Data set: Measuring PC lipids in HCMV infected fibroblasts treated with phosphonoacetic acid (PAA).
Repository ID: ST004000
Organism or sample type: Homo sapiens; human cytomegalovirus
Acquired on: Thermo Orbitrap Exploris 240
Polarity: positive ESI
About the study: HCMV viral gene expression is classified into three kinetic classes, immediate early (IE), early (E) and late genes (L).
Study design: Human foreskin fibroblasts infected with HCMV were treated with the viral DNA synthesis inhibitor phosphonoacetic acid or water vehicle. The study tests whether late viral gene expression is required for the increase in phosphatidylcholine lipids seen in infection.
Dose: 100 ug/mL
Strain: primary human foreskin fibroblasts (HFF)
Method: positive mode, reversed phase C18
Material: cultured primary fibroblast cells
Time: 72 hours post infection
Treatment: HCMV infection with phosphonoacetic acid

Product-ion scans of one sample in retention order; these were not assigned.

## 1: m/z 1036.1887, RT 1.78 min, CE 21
mz_values = [112.8956,114.8932,846.3373,814.3653,179.8013,1036.1779,633.0450,399.2578,979.7469,421.3034,493.7823,485.1215]
intensity_values = [100,35,32,25,24,23,22,22,21,21,20,18]

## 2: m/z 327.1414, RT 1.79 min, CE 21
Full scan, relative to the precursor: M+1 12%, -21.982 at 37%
mz_values = [327.1414,56.9413,108.1412,92.9654]
intensity_values = [100,1,1,1]

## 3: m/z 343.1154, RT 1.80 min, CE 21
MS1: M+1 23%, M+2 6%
mz_values = [343.1154,83.0368,233.9052,147.0501,322.2608,162.8690,154.2004]
intensity_values = [100,2,2,2,2,2,2]

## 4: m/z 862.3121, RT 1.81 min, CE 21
mz_values = [862.3142,112.8956,114.8931,304.7430,358.9834,685.8446,391.3300,434.7118,739.1677,377.2784,420.6591]
intensity_values = [100,73,25,15,14,14,13,13,13,12,11]

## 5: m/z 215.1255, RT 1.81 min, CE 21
mz_values = [215.1255,203.0208,203.0863,201.0250,74.0964,96.9220,183.0147,52.9295]
intensity_values = [100,13,13,10,3,3,3,3]

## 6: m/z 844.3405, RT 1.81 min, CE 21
mz_values = [844.3413,112.8956,203.0849,114.8928,321.8575,369.7294]
intensity_values = [100,79,53,26,11,10]

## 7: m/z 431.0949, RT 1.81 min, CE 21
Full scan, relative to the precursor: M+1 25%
mz_values = [431.0945,274.0989,203.0856,181.0653,273.0912,98.9841,361.0267,90.9805,254.8250,279.9367,257.7842]
intensity_values = [100,22,11,4,3,3,2,2,1,1,1]

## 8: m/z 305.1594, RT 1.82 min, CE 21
mz_values = [291.0017,260.9916,272.9914,185.0806,292.0022,305.1567,291.0219]
intensity_values = [100,16,8,7,7,6,6]

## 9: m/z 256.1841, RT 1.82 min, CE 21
mz_values = [256.1842,194.0092,80.9479,202.0896,170.8540]
intensity_values = [100,11,7,3,2]

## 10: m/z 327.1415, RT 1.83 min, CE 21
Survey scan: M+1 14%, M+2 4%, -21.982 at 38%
mz_values = [327.1414,298.1645,171.0234,184.0540,306.0577,74.8809,68.0252]
intensity_values = [100,63,61,60,59,58,57]

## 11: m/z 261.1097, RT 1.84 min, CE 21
mz_values = [261.1098,203.0851,59.0500,170.8090,156.1908]
intensity_values = [100,6,3,3,2]

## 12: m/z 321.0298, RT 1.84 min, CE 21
mz_values = [321.0304,307.0143,277.0040,187.0565,82.9888,134.1113,301.7728,177.9620,133.0260,194.9203]
intensity_values = [100,85,38,16,13,13,12,12,11,10]
